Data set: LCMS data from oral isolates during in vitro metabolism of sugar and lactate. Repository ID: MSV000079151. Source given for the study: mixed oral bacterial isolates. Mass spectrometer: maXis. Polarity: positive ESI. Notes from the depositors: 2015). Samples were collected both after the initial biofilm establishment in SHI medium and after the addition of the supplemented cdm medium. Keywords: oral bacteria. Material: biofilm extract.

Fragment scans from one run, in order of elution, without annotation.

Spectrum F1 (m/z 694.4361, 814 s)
* (135.004 15)
* (136.116 14)
* (150.125 33)
* (156.135 14)
* (172.116 16)
* (190.137 13)
* (200.947 20)
* (226.954 12)
* (242.165 12)
* (258.137 13)
* (286.976 12)
* (294.939 12)
* (345.162 13)
* (368.072 14)
* (396.149 20)
* (396.184 13)
* (421.912 15)
* (424.139 100)
* (424.419 11)
* (425.137 30)
* (427.138 13)
* (430.907 17)
* (489.877 14)
* (492.921 15)
* (560.497 14)
* (691.777 15)
* (692.603 15)
* (694.430 54)

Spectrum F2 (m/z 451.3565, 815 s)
* (167.992 12)
* (197.137 13)
* (197.979 12)
* (204.094 8)
* (208.180 14)
* (215.023 12)
* (218.919 9)
* (226.951 15)
* (230.056 10)
* (245.128 9)
* (254.194 11)
* (256.254 8)
* (256.936 9)
* (262.940 11)
* (265.200 8)
* (282.271 10)
* (328.324 13)
* (398.211 13)
* (403.291 10)
* (407.320 11)
* (414.110 9)
* (448.275 8)
* (448.309 9)
* (448.389 16)
* (449.207 8)
* (449.338 13)
* (449.396 15)
* (451.356 100)

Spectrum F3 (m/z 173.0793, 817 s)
* (130.067 9)
* (134.097 6)
* (135.103 6)
* (138.980 6)
* (145.077 5)
* (146.091 5)
* (148.980 8)
* (150.912 6)
* (154.087 8)
* (159.098 4)
* (173.078 100)

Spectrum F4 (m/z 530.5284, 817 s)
* (131.040 9)
* (136.123 13)
* (150.127 13)
* (158.975 13)
* (199.146 10)
* (226.949 14)
* (244.972 13)
* (257.281 11)
* (268.960 11)
* (280.255 12)
* (328.897 10)
* (336.922 16)
* (357.253 11)
* (358.299 9)
* (362.330 10)
* (362.925 10)
* (379.915 10)
* (407.249 9)
* (409.348 9)
* (444.336 9)
* (464.343 10)
* (465.200 10)
* (486.078 9)
* (492.978 9)
* (495.389 10)
* (522.505 16)
* (528.448 12)
* (530.523 100)

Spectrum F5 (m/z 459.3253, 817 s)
* (116.057 18)
* (186.907 15)
* (207.099 17)
* (236.148 18)
* (256.974 15)
* (265.970 16)
* (297.281 23)
* (315.233 16)
* (415.341 18)
* (416.161 17)
* (416.301 17)
* (417.302 18)
* (417.400 15)
* (418.313 12)
* (419.334 17)
* (420.378 13)
* (421.349 13)
* (438.494 15)
* (441.404 13)
* (456.389 17)
* (456.468 36)
* (456.836 12)
* (457.263 26)
* (457.307 26)
* (457.332 31)
* (457.456 16)
* (457.678 14)
* (459.322 100)

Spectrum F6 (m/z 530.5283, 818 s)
* (150.124 17)
* (178.158 9)
* (187.119 12)
* (226.951 27)
* (262.156 11)
* (265.959 11)
* (266.290 10)
* (352.264 9)
* (362.338 11)
* (394.880 11)
* (442.306 10)
* (443.320 13)
* (456.398 10)
* (463.348 16)
* (489.322 10)
* (489.424 10)
* (490.419 10)
* (491.364 10)
* (493.356 10)
* (498.433 11)
* (505.317 10)
* (511.388 10)
* (526.919 9)
* (527.425 12)
* (527.540 17)
* (528.457 17)
* (528.551 19)
* (530.525 100)

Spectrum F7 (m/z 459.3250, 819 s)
* (133.103 19)
* (142.978 22)
* (158.965 23)
* (184.972 20)
* (195.055 24)
* (226.947 18)
* (252.958 17)
* (255.939 28)
* (263.133 19)
* (269.293 17)
* (285.029 26)
* (305.167 22)
* (321.954 29)
* (416.982 22)
* (417.323 38)
* (418.939 19)
* (419.322 21)
* (421.186 20)
* (421.361 30)
* (429.395 21)
* (430.331 22)
* (434.304 21)
* (456.342 20)
* (456.446 40)
* (457.308 46)
* (457.354 18)
* (457.448 25)
* (459.319 100)

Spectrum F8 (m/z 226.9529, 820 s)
* (98.958 50)
* (111.120 56)
* (123.026 36)
* (142.157 39)
* (143.959 57)
* (158.965 100)
* (161.968 51)
* (163.965 31)
* (167.063 69)
* (167.144 47)
* (184.206 55)
* (191.140 65)
* (225.135 24)
* (225.207 50)

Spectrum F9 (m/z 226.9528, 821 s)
* (92.057 86)
* (98.962 83)
* (128.142 79)
* (128.966 94)
* (138.966 64)
* (139.988 81)
* (143.960 57)
* (158.966 94)
* (167.142 70)
* (185.213 67)
* (200.976 100)
* (210.120 89)
* (225.139 76)

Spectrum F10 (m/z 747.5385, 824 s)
* (200.951 6)
* (214.001 5)
* (217.104 6)
* (219.105 5)
* (226.955 10)
* (297.154 5)
* (327.241 6)
* (327.999 7)
* (361.032 5)
* (423.301 5)
* (442.300 5)
* (468.816 6)
* (472.899 5)
* (508.952 9)
* (540.847 5)
* (560.483 6)
* (601.532 5)
* (645.303 6)
* (661.562 5)
* (679.550 100)
* (680.553 59)
* (680.639 8)
* (701.512 6)
* (709.382 5)
* (743.484 5)
* (743.705 6)
* (745.574 5)
* (745.615 9)

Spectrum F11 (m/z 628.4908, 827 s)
* (150.127 49)
* (151.129 14)
* (172.116 7)
* (173.080 22)
* (173.115 9)
* (206.099 8)
* (207.136 7)
* (215.120 8)
* (322.154 8)
* (354.914 8)
* (361.297 7)
* (404.395 8)
* (425.330 8)
* (446.483 9)
* (477.390 14)
* (493.368 10)
* (560.502 100)
* (561.511 33)
* (562.519 7)
* (564.294 8)
* (565.320 7)
* (587.446 7)
* (624.613 7)
* (625.433 18)
* (626.468 15)
* (626.550 18)
* (626.640 7)
* (628.494 10)

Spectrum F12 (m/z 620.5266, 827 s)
* (136.112 32)
* (150.127 100)
* (226.945 27)
* (247.935 34)
* (267.940 29)
* (272.001 27)
* (309.945 29)
* (331.949 30)
* (332.020 30)
* (338.206 26)
* (393.983 26)
* (420.888 25)
* (441.295 52)
* (455.983 50)
* (457.984 36)
* (477.988 43)
* (478.292 26)
* (540.008 45)
* (558.020 46)
* (560.506 42)
* (579.413 35)
* (600.461 27)
* (617.472 73)
* (618.119 29)
* (618.386 25)
* (618.501 42)
* (618.594 44)
* (620.520 87)

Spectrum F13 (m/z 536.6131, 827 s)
* (90.981 5)
* (118.051 7)
* (121.109 5)
* (149.130 6)
* (150.127 5)
* (175.151 6)
* (196.975 5)
* (197.971 5)
* (246.127 5)
* (252.271 17)
* (256.264 9)
* (264.267 100)
* (265.274 9)
* (270.975 5)
* (282.276 22)
* (283.285 5)
* (284.294 5)
* (305.156 6)
* (311.201 5)
* (471.344 6)
* (492.562 5)
* (502.498 15)
* (520.510 63)
* (521.513 20)
* (533.387 8)
* (534.375 6)
* (534.490 6)
* (536.611 32)

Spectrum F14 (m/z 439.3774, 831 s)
* (93.072 3)
* (112.117 3)
* (121.098 3)
* (133.103 3)
* (166.128 3)
* (167.998 4)
* (169.998 4)
* (172.125 4)
* (177.124 3)
* (185.118 3)
* (191.024 3)
* (226.248 3)
* (233.914 3)
* (236.057 3)
* (271.233 3)
* (282.282 3)
* (286.312 3)
* (319.318 3)
* (323.220 3)
* (331.147 3)
* (373.978 3)
* (396.372 3)
* (422.373 3)
* (435.359 3)
* (437.237 7)
* (437.309 4)
* (437.364 5)
* (439.375 100)

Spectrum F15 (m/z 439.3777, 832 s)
* (129.994 9)
* (132.110 8)
* (135.113 8)
* (161.131 8)
* (191.148 6)
* (197.132 7)
* (215.185 8)
* (222.046 6)
* (226.952 5)
* (271.245 7)
* (272.238 6)
* (283.202 6)
* (312.325 7)
* (332.964 5)
* (369.075 5)
* (370.342 6)
* (371.158 6)
* (401.033 5)
* (409.366 5)
* (419.270 6)
* (420.363 6)
* (421.469 7)
* (423.355 6)
* (424.338 7)
* (437.239 18)
* (437.318 14)
* (437.360 17)
* (439.376 100)

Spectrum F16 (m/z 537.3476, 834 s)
* (150.127 36)
* (159.116 36)
* (173.120 35)
* (200.951 42)
* (206.893 35)
* (217.109 34)
* (238.091 40)
* (240.267 35)
* (242.295 47)
* (254.283 41)
* (256.063 34)
* (258.278 33)
* (265.272 34)
* (265.970 33)
* (270.975 36)
* (272.001 46)
* (282.277 39)
* (282.307 41)
* (284.234 36)
* (309.280 35)
* (333.072 43)
* (404.912 34)
* (492.556 77)
* (494.349 36)
* (520.510 50)
* (535.276 55)
* (535.512 54)
* (537.351 100)

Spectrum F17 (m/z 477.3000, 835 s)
* (310.311 100)
* (311.313 27)
* (312.321 2)
* (477.295 17)

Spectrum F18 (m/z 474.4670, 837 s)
* (111.093 5)
* (125.143 7)
* (167.987 6)
* (169.101 6)
* (172.118 12)
* (200.952 6)
* (205.136 6)
* (223.103 8)
* (269.989 5)
* (270.975 9)
* (274.168 7)
* (280.212 5)
* (310.310 100)
* (311.320 11)
* (336.922 6)
* (350.321 5)
* (404.199 6)
* (406.832 5)
* (431.332 8)
* (433.339 6)
* (435.346 6)
* (455.230 6)
* (455.336 5)
* (456.339 5)
* (471.400 5)
* (472.108 20)
* (472.391 14)
* (472.484 5)

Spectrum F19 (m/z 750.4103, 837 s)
* (107.964 6)
* (120.964 6)
* (130.064 7)
* (150.128 19)
* (151.130 6)
* (168.000 6)
* (187.956 6)
* (191.093 6)
* (216.916 6)
* (217.107 6)
* (238.115 6)
* (240.192 6)
* (310.309 11)
* (386.840 6)
* (435.408 6)
* (544.854 6)
* (598.845 6)
* (631.435 7)
* (645.556 6)
* (693.361 7)
* (694.348 7)
* (709.091 6)
* (709.380 100)
* (710.388 45)
* (711.380 51)
* (712.379 16)
* (747.555 7)
* (748.414 10)

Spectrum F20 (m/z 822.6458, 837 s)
* (134.999 8)
* (136.007 11)
* (150.129 11)
* (158.968 10)
* (217.100 10)
* (226.947 12)
* (236.962 8)
* (244.842 10)
* (244.976 9)
* (264.271 8)
* (300.015 11)
* (352.328 8)
* (361.119 9)
* (362.914 8)
* (373.200 9)
* (406.952 9)
* (412.847 8)
* (489.322 10)
* (540.907 10)
* (588.554 8)
* (589.536 8)
* (671.525 8)
* (684.631 9)
* (685.443 9)
* (686.267 8)
* (820.302 9)
* (820.550 15)
* (822.640 100)

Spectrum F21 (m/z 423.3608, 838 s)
* (107.085 10)
* (109.040 8)
* (124.106 7)
* (126.056 9)
* (127.052 8)
* (134.094 8)
* (135.006 10)
* (150.129 9)
* (151.130 7)
* (158.966 7)
* (169.135 9)
* (184.883 8)
* (226.945 9)
* (272.211 7)
* (281.302 7)
* (298.307 9)
* (304.297 19)
* (321.319 9)
* (341.320 9)
* (348.275 8)
* (351.305 9)
* (357.167 7)
* (360.178 7)
* (385.163 9)
* (403.323 13)
* (421.223 8)
* (421.349 24)
* (423.358 100)

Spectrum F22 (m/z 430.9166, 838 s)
* (129.990 8)
* (135.002 10)
* (150.129 9)
* (158.966 16)
* (160.969 7)
* (183.112 7)
* (207.099 7)
* (226.953 100)
* (267.218 12)
* (280.089 8)
* (283.078 9)
* (295.243 7)
* (350.354 7)
* (351.148 7)
* (361.010 10)
* (362.922 8)
* (385.350 9)
* (387.236 6)
* (388.341 9)
* (393.306 8)
* (393.334 13)
* (427.727 7)
* (428.197 7)
* (428.245 10)
* (428.277 9)
* (428.344 8)
* (429.251 6)
* (429.309 9)

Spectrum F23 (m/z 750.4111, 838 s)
* (123.117 5)
* (134.999 5)
* (150.125 13)
* (169.101 5)
* (173.089 5)
* (204.091 6)
* (217.098 5)
* (226.949 6)
* (243.936 5)
* (286.968 5)
* (294.956 5)
* (412.770 4)
* (422.880 5)
* (427.251 5)
* (441.216 5)
* (514.901 5)
* (542.914 4)
* (567.499 5)
* (693.340 9)
* (694.343 10)
* (695.349 6)
* (702.582 7)
* (709.381 100)
* (710.383 33)
* (711.380 75)
* (712.382 36)
* (748.551 6)
* (748.591 5)

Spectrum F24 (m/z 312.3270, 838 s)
* (107.964 22)
* (158.963 11)
* (175.960 11)
* (176.074 14)
* (226.945 7)
* (243.937 12)
* (245.939 12)
* (268.295 9)
* (273.174 9)
* (285.094 9)
* (294.314 9)
* (299.199 5)
* (309.136 9)
* (310.130 10)
* (310.302 12)
* (312.326 100)

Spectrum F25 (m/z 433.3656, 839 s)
* (121.100 10)
* (129.986 10)
* (137.133 8)
* (158.971 10)
* (167.986 20)
* (169.096 9)
* (178.156 9)
* (184.888 7)
* (215.176 9)
* (226.953 21)
* (227.948 11)
* (228.950 10)
* (254.283 7)
* (267.220 8)
* (267.279 9)
* (268.204 7)
* (285.181 9)
* (345.910 10)
* (362.801 7)
* (362.937 9)
* (363.013 11)
* (373.339 7)
* (385.382 9)
* (388.851 8)
* (390.962 7)
* (392.172 9)
* (431.338 19)
* (433.362 100)

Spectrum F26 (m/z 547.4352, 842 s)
* (150.125 56)
* (151.132 19)
* (172.117 33)
* (184.888 25)
* (203.131 16)
* (206.108 20)
* (210.180 17)
* (256.267 17)
* (271.241 20)
* (271.873 24)
* (273.256 16)
* (284.293 19)
* (298.343 45)
* (306.273 17)
* (367.356 17)
* (409.123 17)
* (428.306 16)
* (487.419 16)
* (505.455 16)
* (507.318 17)
* (508.256 16)
* (508.551 42)
* (509.558 16)
* (544.403 26)
* (544.491 20)
* (545.341 29)
* (545.409 33)
* (547.435 100)

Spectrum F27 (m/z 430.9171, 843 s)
* (147.122 8)
* (150.124 14)
* (158.959 18)
* (167.992 12)
* (191.109 11)
* (204.086 10)
* (215.082 11)
* (226.951 100)
* (227.173 12)
* (227.194 5)
* (228.777 5)
* (228.952 10)
* (266.196 10)
* (294.952 16)
* (311.309 10)
* (319.349 5)
* (362.929 7)
* (413.348 9)
* (428.327 11)
* (428.422 8)
* (429.314 38)
* (429.382 7)

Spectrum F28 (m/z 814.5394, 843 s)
* (135.101 11)
* (150.128 100)
* (151.130 26)
* (152.127 15)
* (172.119 17)
* (184.080 12)
* (217.109 16)
* (226.952 13)
* (263.049 14)
* (284.962 12)
* (287.184 15)
* (336.922 11)
* (350.302 11)
* (362.940 11)
* (365.135 11)
* (518.410 12)
* (573.420 14)
* (621.879 14)
* (634.870 11)
* (678.789 14)
* (688.609 24)
* (744.656 12)
* (752.529 12)
* (768.738 12)
* (811.524 15)
* (811.742 17)
* (812.380 11)
* (814.533 35)

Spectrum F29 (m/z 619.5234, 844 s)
* (123.117 29)
* (129.987 28)
* (131.957 28)
* (150.126 100)
* (151.133 32)
* (173.077 30)
* (212.950 27)
* (217.100 31)
* (231.165 31)
* (255.172 30)
* (282.324 30)
* (285.274 27)
* (309.289 31)
* (393.974 30)
* (413.979 33)
* (415.975 46)
* (418.169 31)
* (475.992 29)
* (486.925 33)
* (509.234 31)
* (540.009 41)
* (555.637 27)
* (558.027 34)
* (616.419 27)
* (616.586 54)
* (617.437 72)
* (617.543 44)
* (617.737 41)

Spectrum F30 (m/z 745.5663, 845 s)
* (107.079 11)
* (136.007 10)
* (150.126 36)
* (155.144 12)
* (156.137 10)
* (172.113 9)
* (173.097 10)
* (200.959 16)
* (226.954 16)
* (270.979 15)
* (311.302 10)
* (325.891 10)
* (406.956 10)
* (475.332 9)
* (507.126 10)
* (511.366 10)
* (525.358 10)
* (676.200 9)
* (685.562 12)
* (685.636 10)
* (703.442 10)
* (709.379 28)
* (742.462 10)
* (742.604 9)
* (743.417 11)
* (743.473 11)
* (743.662 15)
* (745.557 100)

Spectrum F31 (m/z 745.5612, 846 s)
* (129.987 14)
* (134.999 14)
* (150.126 33)
* (151.130 12)
* (163.155 15)
* (200.949 29)
* (217.105 22)
* (240.193 14)
* (270.968 19)
* (340.857 13)
* (385.147 13)
* (402.357 12)
* (474.938 15)
* (554.138 12)
* (625.548 12)
* (689.937 17)
* (703.575 14)
* (705.545 12)
* (707.651 13)
* (709.384 27)
* (741.999 13)
* (742.579 18)
* (743.314 13)
* (743.387 13)
* (743.647 14)
* (743.690 18)
* (744.022 14)
* (745.557 100)

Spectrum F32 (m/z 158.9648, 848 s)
* (90.971 29)
* (102.087 24)
* (145.074 50)
* (145.118 19)
* (146.086 100)
* (148.087 14)
* (149.123 21)

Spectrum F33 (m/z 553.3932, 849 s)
* (140.977 6)
* (187.149 7)
* (226.946 6)
* (238.060 6)
* (264.268 6)
* (270.329 6)
* (298.344 11)
* (310.306 8)
* (313.177 21)
* (428.323 6)
* (471.232 5)
* (508.542 5)
* (509.470 9)
* (511.389 6)
* (529.421 6)
* (536.482 8)
* (546.764 6)
* (550.528 10)
* (550.562 7)
* (550.626 100)
* (551.269 7)
* (551.322 5)
* (551.373 8)
* (551.408 13)
* (551.457 6)
* (551.562 7)
* (551.631 65)
* (553.390 38)

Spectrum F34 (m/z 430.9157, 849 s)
* (116.057 15)
* (136.111 10)
* (158.961 20)
* (167.992 18)
* (175.955 7)
* (209.042 8)
* (218.919 9)
* (225.084 10)
* (226.951 100)
* (227.008 7)
* (244.873 6)
* (249.265 7)
* (294.942 10)
* (315.215 7)
* (320.869 10)
* (349.171 8)
* (362.915 18)
* (373.065 7)
* (383.321 9)
* (387.314 7)
* (395.274 7)
* (401.172 6)
* (415.313 7)
* (428.175 7)
* (428.318 7)
* (428.417 9)
* (429.311 14)
* (429.374 14)

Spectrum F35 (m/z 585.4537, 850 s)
* (116.050 18)
* (135.002 23)
* (150.129 81)
* (158.965 18)
* (172.115 35)
* (173.073 18)
* (226.946 32)
* (247.174 25)
* (268.963 20)
* (296.976 17)
* (302.153 17)
* (311.956 19)
* (344.216 17)
* (362.933 21)
* (420.317 17)
* (423.145 17)
* (451.412 18)
* (469.415 20)
* (541.394 25)
* (542.394 17)
* (546.230 18)
* (583.268 23)
* (583.418 31)
* (583.436 23)
* (583.452 44)
* (583.468 40)
* (583.487 42)
* (585.454 100)

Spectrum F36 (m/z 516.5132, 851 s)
* (109.011 32)
* (135.009 34)
* (136.077 33)
* (145.954 32)
* (150.141 38)
* (163.064 30)
* (177.092 32)
* (200.950 29)
* (216.925 29)
* (217.098 31)
* (243.936 32)
* (282.288 32)
* (292.221 34)
* (309.990 42)
* (312.992 30)
* (315.003 29)
* (321.868 34)
* (344.220 29)
* (378.230 30)
* (379.086 29)
* (475.349 35)
* (476.357 33)
* (493.209 29)
* (513.411 31)
* (513.501 43)
* (514.438 30)
* (514.539 55)
* (516.508 100)

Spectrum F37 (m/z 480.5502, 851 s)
* (137.135 12)
* (172.119 9)
* (177.166 11)
* (216.921 9)
* (223.136 9)
* (242.242 12)
* (254.298 9)
* (256.165 9)
* (257.303 10)
* (280.308 10)
* (283.205 10)
* (284.294 10)
* (286.304 8)
* (311.326 10)
* (326.340 8)
* (353.184 9)
* (403.419 9)
* (424.456 8)
* (437.158 12)
* (439.091 11)
* (441.304 14)
* (443.326 10)
* (448.415 8)
* (477.474 10)
* (478.346 8)
* (478.377 15)
* (478.436 14)
* (480.550 100)

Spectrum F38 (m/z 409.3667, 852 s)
* (119.087 9)
* (121.094 6)
* (134.106 5)
* (135.000 12)
* (157.104 6)
* (171.113 6)
* (172.117 5)
* (240.922 4)
* (248.917 4)
* (254.270 5)
* (270.974 7)
* (322.340 5)
* (344.859 6)
* (350.180 4)
* (351.223 6)
* (354.382 6)
* (364.307 5)
* (369.193 6)
* (370.200 8)
* (387.984 6)
* (394.345 4)
* (394.405 7)
* (407.194 7)
* (407.222 4)
* (407.338 10)
* (407.370 5)
* (407.423 7)
* (409.367 100)

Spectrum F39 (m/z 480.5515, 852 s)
* (151.059 7)
* (159.028 9)
* (167.985 7)
* (172.114 7)
* (195.125 8)
* (199.942 7)
* (217.110 8)
* (244.992 10)
* (284.276 7)
* (286.311 9)
* (310.321 8)
* (315.022 9)
* (368.303 7)
* (371.818 8)
* (411.317 7)
* (411.349 8)
* (412.322 7)
* (413.127 7)
* (432.941 7)
* (439.358 7)
* (441.321 12)
* (443.331 7)
* (464.508 8)
* (477.383 9)
* (477.476 7)
* (478.443 23)
* (478.525 8)
* (480.550 100)

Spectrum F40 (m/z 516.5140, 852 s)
* (135.004 14)
* (150.130 22)
* (151.130 15)
* (172.114 13)
* (201.159 14)
* (206.158 14)
* (226.954 15)
* (238.051 13)
* (245.129 14)
* (252.879 15)
* (258.915 13)
* (264.932 15)
* (265.969 15)
* (293.291 13)
* (311.053 20)
* (315.004 14)
* (359.873 13)
* (445.008 15)
* (473.375 16)
* (475.302 14)
* (476.369 14)
* (477.139 14)
* (477.335 21)
* (479.407 15)
* (495.342 14)
* (514.439 44)
* (514.883 14)
* (516.508 100)

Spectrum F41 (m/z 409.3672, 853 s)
* (107.966 7)
* (135.001 7)
* (150.129 7)
* (156.095 8)
* (185.883 7)
* (201.162 7)
* (227.179 9)
* (241.203 11)
* (243.200 8)
* (243.940 7)
* (251.176 7)
* (256.006 8)
* (256.213 7)
* (257.214 8)
* (270.977 8)
* (282.308 8)
* (296.952 7)
* (304.990 8)
* (319.122 8)
* (338.345 8)
* (363.229 7)
* (389.240 7)
* (391.323 8)
* (405.924 9)
* (407.210 6)
* (407.254 7)
* (407.360 7)
* (409.365 100)

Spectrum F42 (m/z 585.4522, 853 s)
* (135.000 8)
* (150.131 24)
* (151.131 16)
* (158.963 10)
* (162.051 8)
* (163.112 10)
* (216.923 11)
* (231.059 10)
* (243.943 9)
* (247.831 10)
* (270.975 8)
* (284.274 10)
* (345.181 10)
* (449.435 9)
* (487.392 8)
* (542.468 10)
* (544.459 10)
* (544.543 9)
* (545.465 14)
* (547.077 12)
* (547.384 10)
* (564.516 8)
* (582.488 18)
* (582.610 12)
* (583.432 9)
* (583.466 13)
* (583.499 13)
* (585.452 100)

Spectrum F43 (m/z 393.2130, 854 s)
* (132.995 8)
* (134.097 14)
* (135.004 10)
* (167.990 9)
* (193.126 11)
* (226.954 24)
* (273.256 10)
* (313.272 9)
* (326.009 6)
* (326.861 8)
* (339.352 9)
* (390.368 8)
* (391.079 7)
* (391.178 8)
* (391.212 13)
* (391.280 8)
* (391.317 6)
* (391.383 23)
* (393.210 100)

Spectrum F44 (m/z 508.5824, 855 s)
* (135.002 3)
* (175.108 3)
* (199.180 3)
* (253.199 3)
* (254.283 3)
* (256.295 3)
* (265.090 3)
* (268.305 3)
* (270.319 3)
* (270.974 4)
* (274.274 3)
* (282.305 3)
* (374.431 3)
* (378.420 3)
* (399.312 3)
* (465.297 3)
* (465.374 3)
* (467.344 6)
* (469.343 8)
* (471.356 4)
* (505.352 3)
* (505.509 6)
* (506.468 5)
* (506.519 4)
* (506.600 3)
* (506.763 3)
* (506.858 4)
* (508.581 100)

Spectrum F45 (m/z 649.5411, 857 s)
* (99.865 8)
* (116.109 9)
* (135.002 8)
* (150.127 13)
* (158.967 15)
* (162.049 7)
* (171.139 7)
* (226.927 8)
* (280.282 7)
* (323.251 7)
* (325.275 9)
* (362.937 7)
* (552.368 7)
* (607.399 13)
* (607.482 9)
* (611.491 7)
* (613.452 8)
* (629.451 12)
* (632.613 10)
* (646.472 10)
* (646.609 12)
* (647.432 15)
* (647.462 12)
* (647.528 12)
* (647.537 14)
* (647.619 7)
* (647.692 8)
* (649.536 100)

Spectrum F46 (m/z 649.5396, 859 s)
* (96.083 11)
* (135.113 8)
* (147.118 8)
* (150.127 100)
* (151.133 9)
* (158.962 10)
* (172.116 8)
* (204.091 8)
* (216.931 8)
* (244.988 8)
* (252.262 9)
* (264.264 8)
* (265.265 8)
* (285.060 8)
* (294.276 8)
* (310.941 8)
* (319.943 8)
* (322.129 8)
* (323.254 18)
* (362.926 9)
* (415.431 8)
* (528.766 7)
* (604.543 11)
* (611.427 10)
* (646.623 28)
* (647.444 19)
* (647.508 16)
* (649.540 26)

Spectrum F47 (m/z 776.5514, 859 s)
* (121.091 28)
* (129.987 23)
* (144.077 31)
* (150.125 66)
* (158.965 33)
* (169.049 28)
* (173.079 25)
* (200.953 49)
* (216.108 28)
* (217.106 35)
* (226.951 40)
* (270.976 26)
* (310.306 23)
* (336.914 23)
* (369.258 24)
* (414.171 28)
* (469.919 22)
* (548.040 24)
* (709.621 23)
* (715.651 22)
* (734.598 33)
* (735.610 28)
* (737.357 24)
* (773.627 34)
* (774.606 26)
* (774.655 51)
* (775.020 25)
* (776.546 100)

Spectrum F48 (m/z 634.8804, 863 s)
* (109.103 5)
* (150.127 100)
* (151.130 8)
* (158.964 13)
* (172.114 10)
* (204.086 5)
* (226.223 6)
* (226.949 15)
* (227.981 5)
* (283.264 27)
* (311.296 20)
* (312.298 6)
* (343.227 6)
* (362.930 6)
* (364.991 5)
* (398.248 7)
* (400.244 12)
* (430.913 6)
* (469.928 6)
* (498.903 8)
* (552.780 5)
* (590.479 5)
* (595.499 6)
* (597.467 7)
* (631.529 9)
* (632.473 11)
* (632.564 17)
* (632.609 6)

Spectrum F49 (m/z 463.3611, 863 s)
* (90.975 36)
* (135.006 36)
* (158.962 36)
* (200.947 31)
* (211.134 41)
* (214.102 37)
* (223.145 52)
* (224.148 43)
* (240.261 37)
* (242.280 31)
* (252.171 39)
* (256.943 41)
* (270.978 100)
* (295.228 46)
* (297.765 30)
* (325.302 46)
* (326.890 29)
* (359.378 35)
* (386.379 38)
* (393.207 32)
* (417.816 41)
* (421.340 48)
* (445.335 29)
* (446.369 36)
* (461.348 42)
* (461.392 42)
* (461.491 43)
* (463.355 90)

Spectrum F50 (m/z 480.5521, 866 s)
* (117.115 3)
* (125.132 4)
* (176.010 4)
* (191.173 4)
* (199.179 4)
* (203.063 4)
* (209.149 5)
* (214.263 5)
* (216.910 5)
* (226.963 4)
* (230.247 4)
* (240.230 4)
* (242.290 4)
* (254.287 5)
* (256.270 4)
* (256.304 4)
* (268.259 4)
* (272.040 5)
* (383.314 5)
* (439.118 7)
* (441.154 4)
* (463.882 4)
* (477.435 4)
* (478.092 4)
* (478.379 4)
* (478.444 6)
* (478.522 4)
* (480.551 100)

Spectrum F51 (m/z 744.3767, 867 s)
* (116.049 8)
* (135.004 13)
* (136.110 17)
* (150.092 8)
* (150.127 27)
* (151.128 20)
* (158.957 16)
* (172.115 11)
* (180.140 8)
* (200.951 11)
* (212.109 25)
* (226.949 17)
* (228.233 9)
* (265.959 8)
* (310.176 12)
* (319.780 9)
* (352.175 12)
* (359.903 9)
* (384.147 44)
* (385.138 11)
* (386.145 15)
* (416.137 8)
* (542.923 9)
* (603.393 9)
* (608.888 13)
* (742.530 12)
* (742.708 8)
* (744.376 100)
